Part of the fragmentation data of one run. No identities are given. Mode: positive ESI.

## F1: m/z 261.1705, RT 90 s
Less abundant (8-33%)	245.1187 245.0906 244.1193 227.0620 223.9510 223.0445 221.1571 217.0810 198.1120 196.0733 189.1670 184.1339 183.0806 176.0448 170.1232 169.0535 165.0836 163.0768 159.0909 144.0768 134.9619 133.1048 133.0838 131.0754 130.0485 126.9699 125.0958
Abundant (33-100%)	132.1019

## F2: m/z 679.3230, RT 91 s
Low abundance (0-8%)	651.6204 624.1201 610.9189 474.9249 436.5226 406.0163 384.0320 366.2389 309.2639 297.0482 295.3237 261.1129 223.1128 149.0581
Less abundant (8-33%)	367.1402 366.1398 339.1161 338.1090
Abundant (33-100%)	365.1368 337.1048

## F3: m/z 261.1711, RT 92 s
Less abundant (8-33%)	251.0405 245.0888 243.2332 237.8816 235.0948 233.0477 227.1248 217.0077 216.1475 207.1354 203.0638 200.1111 199.1195 181.0283 175.9815 170.1387 167.1078 151.1054 142.0463 141.0883 133.1056 130.0500 125.0972 107.0824 102.0670
Abundant (33-100%)	244.1194 198.1122 132.1014

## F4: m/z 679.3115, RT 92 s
Low abundance (0-8%)	640.2963 590.2798 535.1262 522.0760 517.0547 445.0459 428.0937 367.1412 366.0333 363.3376 339.1057 315.1232 296.9316 178.9957 139.0388 134.8718
Less abundant (8-33%)	366.1383 338.1111
Abundant (33-100%)	365.1355 337.1052

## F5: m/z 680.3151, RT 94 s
Low abundance (0-8%)	658.1327 651.0723 643.2731 628.6780 596.1392 520.0611 507.1299 368.1452 367.1452 365.0109 343.9978 339.1020 326.2741 319.1915 317.6624 302.3071 301.9754 296.0998 286.3524 241.0676 200.8318
Less abundant (8-33%)	366.1405 338.1065
Abundant (33-100%)	365.1363 337.1056

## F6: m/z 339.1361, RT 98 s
Low abundance (0-8%)	337.2025 322.1072 321.2051 320.1157 297.0481 277.0658 270.0878 256.0456 251.0248 243.0751 239.0622 236.0836 211.0423 189.0986 187.0700 185.1091 181.0830 171.0320 165.0044 163.0771 162.1412 160.9914 139.0740 124.0830
Abundant (33-100%)	337.1032

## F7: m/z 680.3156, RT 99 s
Low abundance (0-8%)	663.4937 635.3253 620.2318 547.9742 528.3546 514.0527 483.0789 368.1395 367.1384 364.9994 364.1689 355.1791 345.1898 341.1826 339.1032 335.1901 313.2096 272.0255 270.8922 244.0587 242.9449 160.9913 105.0329
Less abundant (8-33%)	338.1083
Abundant (33-100%)	366.1385 365.1369 337.1042

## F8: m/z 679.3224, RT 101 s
Low abundance (0-8%)	676.9841 633.0621 525.1285 517.0908 511.1582 485.1567 481.0708 431.2297 367.1419 365.0909 364.9917 358.4388 343.1632 339.1058 333.1946 307.9678 243.0963 239.1143 206.8464 197.0097 163.0731 110.1072 105.0345
Less abundant (8-33%)	366.1394 338.1090
Abundant (33-100%)	365.1359 337.1044

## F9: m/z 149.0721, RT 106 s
Less abundant (8-33%)	140.0464 137.0570 132.0050 131.0457 121.0678 113.9687 109.0645 106.0415
Abundant (33-100%)	105.0330

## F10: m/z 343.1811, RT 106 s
Low abundance (0-8%)	341.2597 341.1828 321.3440 319.0742 298.2177 283.0814 257.0837 236.0621 229.0074 227.9766 226.1521 214.1208 181.0872 165.0733 106.0377
Less abundant (8-33%)	164.0764 149.0594
Abundant (33-100%)	163.0756 105.0334

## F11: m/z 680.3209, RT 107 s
Low abundance (0-8%)	678.0349 677.0516 676.6533 629.0068 568.3828 537.9907 528.6655 511.0549 463.7862 462.1007 444.0943 383.0974 368.2085 367.1437 366.9620 364.8817 340.1184 339.1081 323.0999 273.1383 255.8992 237.1111 167.0923 163.0716
Less abundant (8-33%)	366.1406 338.1064
Abundant (33-100%)	365.1355 337.1037

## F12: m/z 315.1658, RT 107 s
Low abundance (0-8%)	272.0583 263.9056 250.0963 245.0896 221.0298 213.1298 211.1375 209.1173 183.1073 167.1488 165.1244 121.0630 118.0198 106.0368
Less abundant (8-33%)	150.0627 105.0342
Abundant (33-100%)	149.0594

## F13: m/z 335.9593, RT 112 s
Abundant (33-100%)	334.0991 331.6731 328.2199 308.1739 307.6681 307.1452 291.0717 280.1754 258.1017 257.2432 253.1009 250.2600 244.1448 241.0399 237.1392 213.0458 201.0319 178.9958 172.0919 171.0736 164.0787 150.0674 149.0578 129.1091 120.0524 105.0377 103.0388 99.0764

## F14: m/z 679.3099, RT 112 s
Low abundance (0-8%)	634.3087 612.3055 546.4258 462.1180 339.1164 282.0455 271.9699 255.0191 246.0912 209.1002
Less abundant (8-33%)	366.1398 338.1127
Abundant (33-100%)	365.1356 337.1052

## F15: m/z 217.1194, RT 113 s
Low abundance (0-8%)	215.1491 207.0868 199.0719 197.1159 191.0118 183.0967 173.1210 171.0904 155.0593 154.0598 146.0611 144.0414 143.0005 139.0717 130.0656 130.0440 129.0580 125.0994 117.0619 115.0551 106.0365 91.0566
Less abundant (8-33%)	215.0209 197.0135 181.0836 145.0814 105.0347
Abundant (33-100%)	144.0807

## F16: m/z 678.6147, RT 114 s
Low abundance (0-8%)	664.8159 664.7697 566.7631 566.6163 561.3989 536.2122 474.6908 367.1377 366.1970 365.3895 361.1959 358.9172 264.9953 243.0950 235.0888 221.0920 110.0690
Less abundant (8-33%)	366.1390 338.1072
Abundant (33-100%)	365.1349 337.1051

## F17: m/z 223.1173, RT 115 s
Abundant (33-100%)	221.0802 220.8142 209.0858 208.0693 207.1443 207.1020 207.0353 205.0825 201.0544 198.0437 197.0135 195.0613 183.0959 180.0480 161.0392 151.0712 143.9800 138.0443 133.0906 133.0058 111.0459 107.0845 106.0401

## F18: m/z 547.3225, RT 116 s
Less abundant (8-33%)	545.2678 543.3951 542.3713 541.2006 531.2516 517.3442 499.0939 437.6697 428.1184 416.0733 407.1707 370.1742 349.1128 284.1715 257.1603 239.1022 233.0865 232.0715 216.1367 211.1089 187.1081 157.0708 150.0612 136.0775
Abundant (33-100%)	338.1109 337.1040 156.0746 113.0677

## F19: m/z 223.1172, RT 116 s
Abundant (33-100%)	214.1295 213.0689 207.1348 207.1064 205.0814 203.0694 198.1332 191.0832 189.1451 186.0245 184.9603 181.0176 178.0553 176.1398 167.1026 167.0641 166.0634 164.0786 160.0543 147.1166 146.9599 144.0819 143.0147 141.9684 140.9867 134.9457 116.0304 107.0536

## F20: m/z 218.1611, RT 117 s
Low abundance (0-8%)	144.0782 113.0938
Less abundant (8-33%)	215.0265 201.1136 200.1392 200.1027 198.0437 185.0981 184.1028 178.9984 174.0745 172.1336 167.1001 166.1018 165.0883 155.1104 153.0865 147.0370 145.9085 144.0103 136.9532 127.0766 123.0399 105.0757 105.0335 95.0513 79.0416
Abundant (33-100%)	183.1026

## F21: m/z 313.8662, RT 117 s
Low abundance (0-8%)	307.8319 303.1373 298.1456 296.1031 295.1528 294.8284 293.1818 281.1727 263.1511 254.1054 253.0954 247.0121 227.1818 213.1066 211.1607 199.0938 195.0584 193.1085 187.1271 181.0792 176.0896 159.0653 157.0826 133.0631 106.8521
Less abundant (8-33%)	150.0657 105.0326
Abundant (33-100%)	149.0596

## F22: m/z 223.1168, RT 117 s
Abundant (33-100%)	221.0785 211.0568 207.1443 207.1014 207.0679 206.0353 205.9354 205.0909 201.0201 197.1285 187.1026 184.9847 181.0482 180.9856 179.0277 177.0222 152.0405 147.0467 141.9577 139.9664 125.0905 121.1025 117.9789 115.0495 107.0841 105.0307 101.9787 96.9995

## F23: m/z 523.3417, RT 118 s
Abundant (33-100%)	520.5509 493.3409 447.8859 440.6863 426.2339 425.1863 412.1768 365.1424 337.1044 327.0683 323.1751 303.0537 289.0772 262.1677 261.1258 228.9744 227.1519 226.1545 226.1133 197.1048 184.0800 172.0528 155.0818 151.0883 130.0961 129.1022 116.0690 115.0858

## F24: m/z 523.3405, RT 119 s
Abundant (33-100%)	508.0930 506.4720 498.9962 489.9949 485.3585 479.3066 458.9564 448.5425 389.1921 389.1451 382.0436 346.0179 327.2049 327.0287 319.0565 303.0815 277.0460 265.0341 255.0572 230.9975 227.1624 226.1588 196.9903 152.0306 139.0412 129.1001 118.0760 101.1092

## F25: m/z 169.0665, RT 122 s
Low abundance (0-8%)	167.0614 166.9740 154.0248 152.1063 149.1006 142.0615 140.9347 138.0488 129.0301 125.0879 125.0605 123.1214 123.0804 120.0130 115.0564 111.0437 110.0946 107.0823 100.9911 93.0364
Less abundant (8-33%)	167.1115 126.0314 111.0070 109.0665 109.0287
Abundant (33-100%)	141.0540

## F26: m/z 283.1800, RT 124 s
Abundant (33-100%)	281.1362 268.2611 267.0559 265.1367 259.0479 251.0889 245.1968 242.0842 238.0304 237.1233 236.0499 235.0491 227.0163 217.1219 209.9923 209.0779 197.0684 192.0849 171.0972 170.0557 168.0884 167.1463 141.0528 139.0084 129.0889 105.0308 97.1034 93.0557

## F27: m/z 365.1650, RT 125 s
Less abundant (8-33%)	331.1474 328.1729 322.1250 319.0494 309.7744 303.1158 296.1065 277.0724 275.1760 273.0923 266.0870 262.1000 250.0901 225.1128 221.0494 201.0688 156.0701 149.0351 147.0419 123.0491 115.0857 99.0447
Abundant (33-100%)	363.2163 363.1080 286.0832 218.0927 169.0538 137.0556

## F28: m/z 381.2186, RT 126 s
Low abundance (0-8%)	379.2264 335.1459 306.1007 260.0185 259.0896 252.0813 250.1090 240.0950 239.0192 237.1234 232.7534 221.0920 213.0399 212.0950 204.1276 200.0211 183.0617 143.0671 136.0752 129.0280 96.0405
Less abundant (8-33%)	335.1728 276.2060 234.0717 205.0789 171.0978
Abundant (33-100%)	251.0797 233.0708

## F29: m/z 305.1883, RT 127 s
Low abundance (0-8%)	286.1167 275.1199 273.1016 259.0756 255.1269 222.0507 221.0593 218.0486 209.0598 192.1096 181.0637 180.0639 169.0637 163.0462 149.0586 148.0779 143.0908 141.0699 135.0443 133.0653 123.0751 123.0376 98.0499 94.0414
Less abundant (8-33%)	152.0649 138.0641 122.0356
Abundant (33-100%)	137.0593

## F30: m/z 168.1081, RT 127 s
Low abundance (0-8%)	152.0747 151.1249 149.0909 148.0755 148.0344 147.0322 141.0806 141.0528 135.0820 131.1322 126.9765 125.0571 122.0362 112.0475 109.0665 105.9640 105.0063
Less abundant (8-33%)	166.1427 150.1190 132.1115 131.1062 121.0514 117.0904
Abundant (33-100%)	149.1177

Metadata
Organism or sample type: Homo sapiens
Mass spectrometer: maXis
Preparation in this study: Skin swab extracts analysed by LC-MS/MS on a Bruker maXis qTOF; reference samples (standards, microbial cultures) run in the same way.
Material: skin swab
Data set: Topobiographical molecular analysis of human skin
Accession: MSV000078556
